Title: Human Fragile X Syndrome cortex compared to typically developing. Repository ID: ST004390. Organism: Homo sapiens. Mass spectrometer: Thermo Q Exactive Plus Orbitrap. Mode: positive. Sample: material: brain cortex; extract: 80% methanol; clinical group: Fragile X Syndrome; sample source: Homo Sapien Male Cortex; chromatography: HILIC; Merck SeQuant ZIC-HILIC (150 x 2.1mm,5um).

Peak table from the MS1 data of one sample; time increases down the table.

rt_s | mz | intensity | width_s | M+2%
906 | 73.077 | 4.0e4 | 22 | -
907 | 288.955 | 3.9e4 | 73 | -
907 | 155.107 | 3.3e4 | 20 | -
913 | 712.637 | 8.4e4 | 12 | -
913 | 118.091 | 5.8e4 | 50 | -
913 | 158.118 | 4.4e4 | 9 | -
913 | 933.551 | 2.7e4 | 12 | -
914 | 351.937 | 4.1e4 | 18 | -
914 | 145.986 | 3.3e4 | 22 | -
914 | 176.093 | 3.1e4 | 12 | -
916 | 212.087 | 5.8e4 | 20 | -
916 | 212.106 | 5.1e4 | 13 | -
916 | 85.051 | 3.8e4 | 22 | -
916 | 215.094 | 3.1e4 | 13 | -
917 | 105.074 | 3.6e4 | 39 | -
917 | 186.197 | 3.4e4 | 15 | -
917 | 144.102 | 3.4e4 | 22 | -
917 | 160.116 | 3.3e4 | 10 | -
917 | 256.984 | 3.1e4 | 12 | -
917 | 201.973 | 3.0e4 | 20 | -
919 | 115.063 | 3.9e4 | 34 | -
919 | 125.020 | 3.6e4 | 20 | -
919 | 123.117 | 3.3e4 | 29 | -
919 | 383.217 | 3.3e4 | 31 | -
919 | 166.046 | 3.0e4 | 6 | -
920 | 149.096 | 3.9e4 | 20 | -
920 | 169.086 | 3.8e4 | 16 | -
920 | 139.087 | 3.6e4 | 47 | -
920 | 74.072 | 3.6e4 | 9 | -
922 | 107.086 | 4.0e4 | 60 | -
922 | 155.107 | 4.0e4 | 10 | -
922 | 156.050 | 4.0e4 | 31 | -
922 | 210.112 | 3.3e4 | 12 | -
922 | 157.086 | 2.8e4 | 18 | -
923 | 132.077 | 6.0e5 | 10 | -
925 | 155.990 | 3.6e4 | 20 | -
925 | 118.069 | 3.0e4 | 19 | -
926 | 158.083 | 1.1e5 | 7 | -
926 | 161.132 | 3.3e4 | 23 | -
928 | 160.170 | 4.3e4 | 25 | -
928 | 73.077 | 3.3e4 | 38 | -
928 | 140.107 | 3.3e4 | 12 | -
929 | 100.040 | 4.1e4 | 13 | -
929 | 167.154 | 3.5e4 | 9 | -
929 | 98.060 | 3.2e4 | 23 | -
930 | 173.081 | 3.6e4 | 16 | -
930 | 141.102 | 3.3e4 | 9 | -
932 | 166.046 | 4.0e4 | 9 | -
932 | 202.107 | 3.3e4 | 18 | -
933 | 148.061 | 4.9e4 | 29 | -
933 | 154.086 | 4.1e4 | 64 | -
933 | 98.072 | 3.8e4 | 56 | -
933 | 137.025 | 3.4e4 | 9 | -
933 | 142.159 | 3.2e4 | 20 | -
933 | 99.056 | 3.1e4 | 16 | -
935 | 220.133 | 4.2e4 | 47 | -
935 | 293.934 | 3.3e4 | 18 | -
935 | 88.113 | 2.9e4 | 16 | -
936 | 172.146 | 4.1e4 | 102 | -
938 | 182.009 | 4.5e4 | 35 | -
938 | 169.086 | 3.6e4 | 15 | -
938 | 536.165 | 3.0e4 | 12 | -
939 | 420.332 | 4.1e4 | 13 | -
939 | 129.070 | 3.4e4 | 22 | -
941 | 129.048 | 4.5e4 | 18 | -
941 | 136.076 | 3.6e4 | 23 | -
941 | 137.071 | 3.5e4 | 10 | -
941 | 280.097 | 3.4e4 | 9 | -
941 | 157.097 | 3.3e4 | 10 | -
944 | 212.084 | 5.8e4 | 164 | -
944 | 126.055 | 3.6e4 | 29 | -
945 | 884.735 | 4.2e4 | 6 | -
945 | 101.071 | 4.0e4 | 32 | -
945 | 136.087 | 3.5e4 | 10 | -
945 | 171.142 | 2.8e4 | 23 | -
947 | 235.184 | 3.9e4 | 26 | -
947 | 92.058 | 3.3e4 | 32 | -
947 | 85.051 | 3.1e4 | 12 | -
948 | 136.112 | 4.0e4 | 54 | -
950 | 74.099 | 7.0e4 | 25 | -
950 | 134.081 | 3.3e4 | 16 | -
951 | 97.065 | 4.8e4 | 149 | -
954 | 189.122 | 3.1e4 | 12 | -
954 | 147.113 | 3.0e4 | 12 | -
955 | 185.082 | 3.3e4 | 39 | -
957 | 223.096 | 3.8e4 | 31 | -
957 | 116.053 | 3.0e4 | 18 | -
957 | 226.180 | 3.0e4 | 22 | -
958 | 89.108 | 4.1e4 | 12 | -
958 | 158.118 | 3.4e4 | 39 | -
958 | 257.967 | 3.3e4 | 34 | -
958 | 192.138 | 3.2e4 | 9 | -
960 | 150.058 | 3.1e4 | 15 | -
961 | 933.551 | 4.7e4 | 9 | -
961 | 174.149 | 3.8e4 | 22 | -
961 | 136.087 | 3.2e4 | 12 | -
961 | 105.074 | 3.1e4 | 28 | -
961 | 129.070 | 3.0e4 | 9 | -
963 | 173.081 | 3.4e4 | 28 | -
963 | 128.144 | 2.8e4 | 13 | -
967 | 118.090 | 5.0e4 | 61 | -
969 | 140.107 | 2.9e4 | 15 | -
970 | 118.069 | 3.9e4 | 9 | -
970 | 171.157 | 3.3e4 | 7 | -
971 | 215.094 | 3.5e4 | 7 | -
971 | 142.159 | 3.4e4 | 20 | -
971 | 150.091 | 3.0e4 | 13 | -
973 | 284.294 | 3.1e4 | 10 | -
974 | 212.105 | 5.3e4 | 19 | -
974 | 166.123 | 4.2e4 | 60 | -
974 | 168.138 | 3.5e4 | 18 | -
976 | 134.081 | 3.6e4 | 15 | -
977 | 146.154 | 2.8e4 | 19 | -
983 | 383.217 | 4.0e4 | 12 | -
